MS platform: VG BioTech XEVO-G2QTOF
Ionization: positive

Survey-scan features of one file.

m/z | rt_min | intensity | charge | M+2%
338.339 | 12.73 | 1.8e2 | - | -
273.106 | 12.73 | 1.2e2 | - | -
415.189 | 12.74 | 1.3e2 | - | -
114.092 | 12.74 | 1.3e2 | - | -
158.117 | 12.75 | 3.3e2 | - | -
187.124 | 12.75 | 2.3e2 | - | -
122.924 | 12.75 | 1.8e2 | - | -
422.300 | 12.75 | 1.3e2 | - | -
428.999 | 12.75 | 2.0e2 | - | -
365.181 | 12.75 | 1.7e2 | - | -
565.152 | 12.75 | 1.5e2 | - | -
122.095 | 12.75 | 1.4e2 | - | -
337.216 | 12.75 | 1.3e2 | - | -
139.912 | 12.76 | 2.0e2 | - | -
132.531 | 12.80 | 3.7e2 | - | -
313.904 | 12.80 | 2.9e2 | - | -
465.175 | 12.80 | 2.1e2 | - | -
236.951 | 12.80 | 1.4e2 | - | -
133.928 | 12.84 | 1.6e2 | - | -
196.995 | 12.85 | 2.2e2 | - | -
242.982 | 12.86 | 3.5e2 | - | -
158.989 | 12.86 | 2.2e2 | - | -
231.945 | 12.86 | 1.5e2 | - | -
221.997 | 12.87 | 1.3e2 | - | -
141.956 | 12.87 | 3.7e2 | - | -
140.954 | 12.87 | 2.9e2 | - | -
108.962 | 12.87 | 1.8e2 | - | -
180.002 | 12.87 | 1.5e2 | - | -
130.053 | 12.87 | 1.5e2 | - | -
183.958 | 12.87 | 1.2e2 | - | -
181.976 | 12.88 | 2.5e2 | - | -
137.985 | 12.88 | 2.2e2 | - | -
102.014 | 12.88 | 1.9e2 | - | -
153.960 | 12.88 | 1.8e2 | - | -
130.007 | 12.88 | 1.6e2 | - | -
313.892 | 12.88 | 1.2e2 | - | -
158.004 | 12.89 | 2.5e2 | - | -
160.986 | 12.89 | 1.9e2 | - | -
151.980 | 12.89 | 1.6e2 | - | -
127.969 | 12.89 | 1.5e2 | - | -
146.979 | 12.89 | 1.2e2 | - | -
143.037 | 12.89 | 1.8e2 | - | -
286.909 | 12.90 | 1.2e2 | - | -
282.915 | 12.90 | 3.3e2 | - | -
313.814 | 12.90 | 1.7e2 | - | -
196.993 | 12.90 | 1.5e2 | - | -
159.985 | 12.90 | 1.4e2 | - | -
171.150 | 12.91 | 1.2e2 | - | -
160.982 | 12.91 | 3.8e2 | - | -
201.976 | 12.91 | 3.7e2 | - | -
255.924 | 12.91 | 2.0e2 | - | -
199.971 | 12.91 | 1.5e2 | - | -
238.947 | 12.91 | 1.3e2 | - | -
284.906 | 12.92 | 2.8e2 | - | -
341.810 | 12.92 | 2.7e2 | - | -
286.902 | 12.92 | 1.9e2 | - | -
146.983 | 12.92 | 1.3e2 | - | -
149.932 | 12.92 | 1.2e2 | - | -
125.965 | 12.92 | 2.2e2 | - | -
161.980 | 12.92 | 1.6e2 | - | -
354.839 | 12.92 | 3.2e2 | - | -
253.908 | 12.92 | 2.8e2 | - | -
154.962 | 12.92 | 1.9e2 | - | -
112.516 | 12.92 | 1.6e2 | - | -
188.960 | 12.92 | 1.5e2 | - | -
166.984 | 12.93 | 2.2e2 | - | -
213.892 | 12.93 | 1.8e2 | - | -
242.974 | 12.93 | 1.3e2 | - | -
201.956 | 12.93 | 1.3e2 | - | -
254.892 | 12.93 | 1.2e2 | - | -
249.914 | 12.93 | 3.3e2 | - | -
139.468 | 12.93 | 1.4e2 | - | -
213.886 | 12.94 | 2.1e2 | - | -
280.914 | 12.94 | 1.4e2 | - | -
159.961 | 12.94 | 2.0e2 | - | -
253.904 | 12.94 | 1.7e2 | - | -
111.520 | 12.96 | 3.6e2 | - | -
188.957 | 12.96 | 2.2e2 | - | -
141.979 | 12.96 | 1.5e2 | - | -
115.959 | 12.96 | 1.3e2 | - | -
124.956 | 12.96 | 1.3e2 | - | -
202.949 | 12.99 | 3.5e2 | - | -
186.981 | 12.99 | 3.0e2 | - | -
170.968 | 12.99 | 1.8e2 | - | -
159.970 | 12.99 | 1.8e2 | - | -
283.914 | 12.99 | 1.2e2 | - | -
90.010 | 12.99 | 1.2e2 | - | -
170.466 | 13.00 | 1.5e2 | - | -
125.960 | 13.00 | 1.4e2 | - | -
199.984 | 13.01 | 3.4e2 | - | -
142.956 | 13.01 | 1.4e2 | - | -
219.926 | 13.02 | 1.9e2 | - | -
90.006 | 13.02 | 1.5e2 | - | -
200.972 | 13.02 | 1.4e2 | - | -
172.957 | 13.03 | 2.3e2 | - | -
111.986 | 13.03 | 2.1e2 | - | -
153.010 | 13.03 | 1.4e2 | - | -
172.995 | 13.03 | 1.4e2 | - | -
254.925 | 13.03 | 1.3e2 | - | -
158.001 | 13.04 | 3.4e2 | - | -
144.978 | 13.04 | 1.7e2 | - | -
128.973 | 13.04 | 1.7e2 | - | -
96.960 | 13.06 | 3.3e2 | - | -
180.988 | 13.06 | 2.1e2 | - | -
127.971 | 13.06 | 2.0e2 | - | -
115.963 | 13.06 | 1.7e2 | - | -
220.430 | 13.07 | 1.3e2 | - | -
98.512 | 13.08 | 3.6e2 | - | -
193.927 | 13.08 | 2.8e2 | - | -
111.982 | 13.08 | 2.0e2 | - | -
138.480 | 13.08 | 1.3e2 | - | -
126.969 | 13.09 | 3.7e2 | - | -
193.929 | 13.09 | 3.4e2 | - | -
142.964 | 13.09 | 3.0e2 | - | -
114.969 | 13.09 | 2.8e2 | - | -
147.971 | 13.09 | 2.2e2 | - | -
181.974 | 13.09 | 1.6e2 | - | -
287.884 | 13.09 | 1.5e2 | - | -
155.996 | 13.12 | 1.2e2 | - | -
242.430 | 13.13 | 1.5e2 | - | -
137.989 | 13.13 | 1.5e2 | - | -
234.939 | 13.13 | 1.5e2 | - | -
137.965 | 13.14 | 1.8e2 | - | -
186.985 | 13.14 | 1.8e2 | - | -
141.000 | 13.14 | 1.5e2 | - | -
201.958 | 13.14 | 1.2e2 | - | -
158.002 | 13.17 | 2.8e2 | - | -
186.977 | 13.17 | 2.4e2 | - | -
156.966 | 13.17 | 3.3e2 | - | -
180.991 | 13.17 | 2.2e2 | - | -
112.956 | 13.17 | 2.1e2 | - | -
258.886 | 13.17 | 1.5e2 | - | -
128.969 | 13.18 | 1.9e2 | - | -
172.956 | 13.18 | 1.6e2 | - | -
199.995 | 13.18 | 1.5e2 | - | -
187.961 | 13.18 | 1.2e2 | - | -
202.951 | 13.19 | 4.0e2 | - | -
156.961 | 13.19 | 3.5e2 | - | -
140.950 | 13.19 | 1.2e2 | - | -
126.968 | 13.20 | 1.8e2 | - | -
275.890 | 13.20 | 1.2e2 | - | -
97.971 | 13.21 | 3.1e2 | - | -
158.000 | 13.21 | 1.6e2 | - | -
163.942 | 13.21 | 1.3e2 | - | -
138.978 | 13.21 | 1.3e2 | - | -
140.996 | 13.26 | 1.4e2 | - | -
181.977 | 13.26 | 1.2e2 | - | -
186.982 | 13.29 | 2.0e2 | - | -
195.996 | 13.29 | 1.7e2 | - | -
187.965 | 13.29 | 2.1e2 | - | -
158.005 | 13.29 | 2.0e2 | - | -
169.965 | 13.30 | 2.5e2 | - | -
131.970 | 13.30 | 1.5e2 | - | -
145.929 | 13.31 | 2.4e2 | - | -
180.989 | 13.31 | 1.9e2 | - | -
241.888 | 13.31 | 1.7e2 | - | -
131.973 | 13.31 | 1.3e2 | - | -
112.955 | 13.32 | 1.7e2 | - | -
199.987 | 13.33 | 3.4e2 | - | -
111.972 | 13.33 | 1.4e2 | - | -
172.977 | 13.34 | 1.3e2 | - | -
159.969 | 13.34 | 3.6e2 | - | -
183.989 | 13.34 | 1.8e2 | - | -
154.965 | 13.34 | 1.8e2 | - | -
98.513 | 13.34 | 1.2e2 | - | -
97.970 | 13.35 | 3.6e2 | - | -
145.954 | 13.35 | 2.2e2 | - | -
118.940 | 13.35 | 1.5e2 | - | -
112.020 | 13.35 | 1.2e2 | - | -
131.930 | 13.36 | 1.8e2 | - | -
156.969 | 13.39 | 2.6e2 | - | -
126.976 | 13.39 | 1.5e2 | - | -
111.968 | 13.39 | 1.4e2 | - | -
142.964 | 13.40 | 2.9e2 | - | -
137.962 | 13.40 | 1.6e2 | - | -
275.889 | 13.42 | 1.6e2 | - | -
169.985 | 13.42 | 1.5e2 | - | -
139.964 | 13.43 | 3.9e2 | - | -
156.965 | 13.43 | 3.5e2 | - | -
145.952 | 13.44 | 1.8e2 | - | -
258.886 | 13.45 | 3.3e2 | - | -
140.997 | 13.45 | 2.0e2 | - | -
99.968 | 13.45 | 1.4e2 | - | -
180.991 | 13.45 | 1.2e2 | - | -
169.973 | 13.45 | 3.3e2 | - | -
160.965 | 13.45 | 1.2e2 | - | -
182.961 | 13.46 | 2.6e2 | - | -
107.951 | 13.46 | 2.5e2 | - | -
161.969 | 13.46 | 1.8e2 | - | -
89.939 | 13.47 | 1.2e2 | - | -
188.954 | 13.47 | 1.2e2 | - | -
149.930 | 13.48 | 1.5e2 | - | -
169.978 | 13.48 | 2.1e2 | - | -
114.971 | 13.48 | 1.9e2 | - | -
263.863 | 13.48 | 1.6e2 | - | -
172.956 | 13.49 | 1.6e2 | - | -
89.509 | 13.49 | 1.5e2 | - | -
184.985 | 13.50 | 3.9e2 | - | -
154.965 | 13.50 | 2.4e2 | - | -
136.949 | 13.50 | 2.1e2 | - | -
